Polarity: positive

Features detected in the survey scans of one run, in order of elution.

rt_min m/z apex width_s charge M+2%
6.55 894.432 7.1e0 3 - -
6.56 1123.153 1.9e1 3 - -
6.57 130.969 6.5e1 10 - -
6.57 839.261 1.4e1 4 - -
6.58 115.965 2.6e1 5 - -
6.62 111.023 8.7e1 5 - -
6.64 111.985 2.5e1 3 - -
6.64 169.975 1.4e1 5 - -
6.65 141.966 6.2e1 10 - -
6.65 704.362 7.5e0 2 - -
6.66 128.956 8.2e1 45 - -
6.67 139.998 1.7e1 5 - -
6.68 791.311 1.2e1 3 - -
6.69 159.972 2.0e1 7 - -
6.71 851.263 1.6e1 3 - -
6.71 110.018 2.8e1 11 - -
6.72 112.015 4.6e1 4 - -
6.74 130.971 7.4e1 9 - -
6.75 186.965 4.8e1 9 - -
6.75 111.518 1.0e1 5 - -
6.76 114.973 1.5e1 5 - -
6.78 155.000 1.8e1 4 - -
6.79 285.177 4.3e1 5 - -
6.79 111.980 3.0e1 7 - -
6.80 111.987 3.6e1 4 - -
6.81 139.991 1.6e1 4 - -
6.83 130.969 8.3e1 6 - -
6.83 983.311 8.1e0 9 - -
6.85 112.019 3.6e1 8 - -
6.85 114.969 1.1e1 5 - -
6.86 186.961 4.6e1 5 - -
6.87 100.511 2.0e1 8 - -
6.89 113.967 8.2e1 14 - -
6.89 169.978 2.1e1 4 - -
6.89 1209.486 1.3e1 5 - -
6.90 112.016 3.4e1 14 - -
6.90 114.974 1.9e1 3 - -
6.90 111.521 1.4e1 4 - -
6.90 100.015 6.1e0 3 - -
6.91 241.890 2.1e1 5 - -
